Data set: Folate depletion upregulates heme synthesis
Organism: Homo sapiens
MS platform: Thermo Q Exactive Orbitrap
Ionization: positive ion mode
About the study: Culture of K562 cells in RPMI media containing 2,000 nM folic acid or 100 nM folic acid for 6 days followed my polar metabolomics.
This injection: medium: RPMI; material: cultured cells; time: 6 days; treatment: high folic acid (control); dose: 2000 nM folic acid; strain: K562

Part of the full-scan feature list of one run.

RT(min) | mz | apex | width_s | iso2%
0.07 | 74.097 | 3.2e7 | 11 | -
0.29 | 74.097 | 1.0e7 | 24 | -
0.72 | 74.097 | 7.0e6 | 14 | -
0.97 | 74.097 | 4.9e6 | 7 | -
1.29 | 74.097 | 4.5e6 | 11 | -
1.36 | 74.097 | 3.8e6 | 9 | -
1.58 | 577.519 | 3.1e6 | 6 | -
1.58 | 339.289 | 2.6e6 | 6 | -
1.58 | 838.558 | 2.0e6 | 6 | -
1.61 | 750.540 | 3.2e6 | 13 | -
1.61 | 748.524 | 2.2e6 | 11 | -
1.61 | 792.553 | 1.7e6 | 15 | -
1.65 | 786.600 | 9.4e7 | 15 | -
1.65 | 391.284 | 2.9e7 | 11 | -
1.65 | 808.584 | 2.0e7 | 15 | -
1.65 | 784.584 | 1.5e7 | 15 | -
1.65 | 782.569 | 1.5e7 | 15 | -
1.65 | 436.342 | 1.5e7 | 13 | 5
1.65 | 806.569 | 1.3e7 | 13 | -
1.65 | 834.600 | 1.2e7 | 13 | -
1.65 | 832.585 | 9.5e6 | 13 | -
1.65 | 84.509 | 9.4e6 | 11 | -
1.65 | 810.599 | 9.3e6 | 15 | -
1.65 | 149.024 | 9.3e6 | 13 | -
1.65 | 814.632 | 7.3e6 | 15 | 23
1.65 | 772.620 | 6.8e6 | 17 | -
1.65 | 780.553 | 6.4e6 | 15 | -
1.65 | 794.604 | 6.3e6 | 13 | -
1.65 | 746.569 | 5.9e6 | 19 | 17
1.65 | 812.615 | 5.4e6 | 15 | -
1.65 | 792.589 | 5.3e6 | 15 | -
1.65 | 84.507 | 5.1e6 | 9 | -
1.65 | 836.614 | 4.9e6 | 15 | 25
1.65 | 770.604 | 4.2e6 | 17 | -
1.65 | 766.573 | 4.2e6 | 15 | -
1.65 | 772.584 | 4.1e6 | 15 | -
1.65 | 744.554 | 3.9e6 | 15 | -
1.65 | 87.400 | 3.7e6 | 15 | -
1.65 | 718.538 | 3.0e6 | 15 | -
1.65 | 796.618 | 2.4e6 | 13 | 27
1.65 | 820.620 | 2.3e6 | 13 | -
1.65 | 724.527 | 2.3e6 | 17 | 24
1.65 | 818.606 | 2.3e6 | 13 | -
1.65 | 84.619 | 2.1e6 | 19 | -
1.65 | 125.000 | 2.1e6 | 11 | -
1.65 | 766.536 | 2.0e6 | 11 | -
1.65 | 87.398 | 2.0e6 | 15 | -
1.65 | 742.575 | 1.8e6 | 15 | -
1.65 | 790.569 | 1.7e6 | 15 | -
1.69 | 760.584 | 2.3e8 | 17 | 12
1.69 | 732.554 | 6.9e7 | 17 | 18
1.69 | 758.569 | 4.4e7 | 15 | -
1.69 | 746.606 | 2.5e7 | 17 | 11
1.69 | 706.538 | 1.7e7 | 17 | 12
1.69 | 744.590 | 1.3e7 | 17 | -
1.69 | 184.074 | 9.5e6 | 19 | -
1.69 | 730.538 | 5.2e6 | 15 | -
1.69 | 768.589 | 5.1e6 | 15 | -
1.69 | 84.620 | 4.1e6 | 13 | -
1.69 | 692.558 | 3.3e6 | 17 | -
1.69 | 756.554 | 2.9e6 | 17 | -
1.69 | 716.559 | 2.9e6 | 17 | -
1.69 | 81.394 | 2.8e6 | 11 | -
1.69 | 774.635 | 2.6e6 | 17 | -
1.69 | 690.543 | 2.1e6 | 17 | -
1.69 | 384.772 | 1.7e6 | 13 | -
1.72 | 718.574 | 9.9e6 | 17 | -
1.72 | 704.523 | 5.6e6 | 17 | -
1.72 | 678.506 | 4.1e6 | 15 | -
1.72 | 774.599 | 3.3e6 | 15 | -
1.76 | 393.286 | 2.6e7 | 13 | 3
1.76 | 703.575 | 1.4e7 | 22 | 11
1.76 | 376.259 | 1.3e7 | 13 | 3
1.76 | 84.509 | 8.2e6 | 11 | -
1.76 | 421.317 | 5.8e6 | 13 | -
1.76 | 449.349 | 4.5e6 | 15 | -
1.76 | 701.559 | 3.4e6 | 17 | -
1.76 | 776.581 | 2.1e6 | 13 | -
1.83 | 421.146 | 4.2e6 | 11 | -
1.87 | 524.372 | 1.0e7 | 17 | 6
1.87 | 171.029 | 2.3e6 | 11 | -
1.90 | 416.119 | 3.2e7 | 11 | 3
1.90 | 388.088 | 2.4e7 | 11 | 3
1.90 | 371.061 | 1.2e7 | 11 | -
1.90 | 522.356 | 5.8e6 | 17 | -
1.90 | 302.087 | 5.4e6 | 11 | -
1.90 | 433.145 | 2.6e6 | 13 | -
1.90 | 320.098 | 2.1e6 | 11 | -
1.94 | 198.040 | 1.5e7 | 11 | -
1.94 | 496.340 | 1.4e7 | 17 | 6
1.94 | 217.107 | 1.1e7 | 11 | -
1.94 | 232.082 | 4.1e6 | 15 | -
1.94 | 202.071 | 3.8e6 | 13 | -
1.94 | 463.156 | 3.3e6 | 11 | -
1.94 | 364.124 | 2.8e6 | 13 | -
1.94 | 400.088 | 2.7e6 | 11 | -
1.94 | 288.290 | 2.6e6 | 24 | -
1.94 | 365.155 | 2.6e6 | 11 | -
1.94 | 173.081 | 2.2e6 | 11 | -
1.94 | 257.113 | 2.1e6 | 19 | -
1.94 | 337.161 | 2.1e6 | 11 | -
1.94 | 303.071 | 1.8e6 | 11 | -
1.94 | 290.087 | 1.8e6 | 49 | -
1.94 | 169.086 | 1.7e6 | 13 | -
1.94 | 482.361 | 1.7e6 | 19 | -
1.97 | 248.077 | 5.8e7 | 11 | -
1.97 | 293.134 | 1.1e7 | 11 | -
1.97 | 225.087 | 8.2e6 | 11 | -
1.97 | 186.076 | 4.9e6 | 11 | -
1.97 | 256.045 | 3.7e6 | 9 | -
1.97 | 360.093 | 2.0e6 | 13 | -
1.97 | 133.050 | 2.0e6 | 11 | -
2.01 | 128.034 | 3.5e7 | 9 | -
2.01 | 188.056 | 2.7e7 | 9 | -
2.01 | 100.039 | 5.4e6 | 9 | -
2.01 | 401.119 | 2.1e6 | 13 | -
2.05 | 243.050 | 3.9e7 | 9 | -
2.05 | 283.056 | 1.8e7 | 9 | -
2.05 | 211.024 | 1.7e7 | 9 | -
2.05 | 320.134 | 1.4e7 | 9 | -
2.05 | 183.029 | 7.1e6 | 9 | -
2.05 | 275.076 | 5.7e6 | 11 | -
2.05 | 190.071 | 5.3e6 | 9 | -
2.05 | 288.108 | 4.7e6 | 11 | -
2.05 | 176.056 | 3.0e6 | 6 | -
2.05 | 292.103 | 2.9e6 | 15 | -
2.05 | 151.003 | 2.8e6 | 9 | -
2.05 | 296.098 | 2.6e6 | 9 | -
2.05 | 276.072 | 2.5e6 | 9 | -
2.05 | 296.134 | 2.4e6 | 11 | -
2.05 | 270.061 | 2.2e6 | 28 | -
2.05 | 233.066 | 2.2e6 | 11 | -
2.05 | 176.092 | 2.2e6 | 13 | -
2.05 | 159.029 | 2.1e6 | 9 | -
2.05 | 262.092 | 1.9e6 | 32 | -
2.05 | 251.076 | 1.9e6 | 9 | -
2.05 | 199.060 | 1.7e6 | 11 | -
2.05 | 227.067 | 1.7e6 | 11 | -
2.05 | 324.129 | 1.7e6 | 11 | -
2.08 | 272.077 | 1.3e7 | 9 | -
2.08 | 254.066 | 1.3e7 | 9 | -
2.08 | 309.127 | 1.1e7 | 11 | -
2.08 | 234.097 | 8.2e6 | 11 | -
2.08 | 240.050 | 6.4e6 | 11 | -
2.08 | 222.040 | 4.4e6 | 9 | -
2.08 | 226.180 | 3.1e6 | 9 | -
2.08 | 182.045 | 2.6e6 | 11 | -
2.08 | 239.103 | 2.4e6 | 13 | -
2.08 | 158.045 | 2.2e6 | 15 | -
2.08 | 362.108 | 2.2e6 | 17 | -
2.08 | 200.056 | 2.2e6 | 28 | -
2.08 | 317.134 | 2.1e6 | 9 | -
2.08 | 294.082 | 2.0e6 | 11 | -
2.08 | 244.191 | 2.0e6 | 9 | -
2.08 | 274.274 | 1.9e6 | 19 | -
2.08 | 237.060 | 1.9e6 | 9 | -
2.08 | 289.103 | 1.7e6 | 24 | -
2.12 | 229.035 | 2.5e7 | 11 | -
2.12 | 196.061 | 4.4e6 | 13 | -
2.12 | 197.008 | 2.4e6 | 9 | -
2.12 | 318.118 | 1.9e6 | 13 | -
2.12 | 305.134 | 1.8e6 | 11 | -
2.12 | 153.018 | 1.7e6 | 11 | -
2.15 | 230.066 | 4.0e8 | 11 | 1
2.15 | 162.076 | 6.3e7 | 11 | -
2.15 | 256.082 | 2.0e7 | 9 | -
2.15 | 102.055 | 1.1e7 | 11 | -
2.15 | 306.118 | 1.1e7 | 13 | 3
2.15 | 170.045 | 1.0e7 | 21 | -
2.15 | 250.092 | 8.9e6 | 11 | -
2.15 | 261.060 | 8.6e6 | 13 | -
2.15 | 192.087 | 4.9e6 | 13 | -
2.15 | 168.029 | 3.8e6 | 11 | -
2.15 | 197.092 | 3.2e6 | 11 | -
2.15 | 110.024 | 2.9e6 | 11 | -
2.15 | 167.045 | 2.9e6 | 11 | -
2.15 | 169.097 | 2.7e6 | 11 | -
2.15 | 278.087 | 2.7e6 | 19 | -
2.15 | 136.003 | 2.5e6 | 11 | -
2.15 | 206.103 | 2.1e6 | 15 | -
2.15 | 252.048 | 2.0e6 | 11 | -
2.19 | 218.066 | 4.9e7 | 11 | -
2.19 | 312.071 | 1.0e7 | 11 | -
2.19 | 243.098 | 8.8e6 | 11 | -
2.19 | 332.098 | 8.1e6 | 11 | -
2.19 | 281.134 | 7.4e6 | 11 | -
2.19 | 130.050 | 6.9e6 | 11 | -
2.19 | 74.097 | 5.1e6 | 69 | -
2.19 | 142.050 | 4.7e6 | 11 | -
2.19 | 186.040 | 4.3e6 | 11 | -
2.19 | 206.066 | 4.0e6 | 9 | -
2.19 | 200.092 | 2.8e6 | 11 | -
2.19 | 232.045 | 2.6e6 | 9 | -
2.19 | 329.087 | 2.6e6 | 11 | -
2.19 | 160.061 | 2.4e6 | 11 | -
2.19 | 377.155 | 2.0e6 | 11 | -
2.19 | 275.124 | 1.9e6 | 13 | -
2.22 | 183.077 | 3.7e7 | 9 | -
2.22 | 259.045 | 7.1e6 | 9 | -
2.22 | 227.019 | 5.3e6 | 9 | -
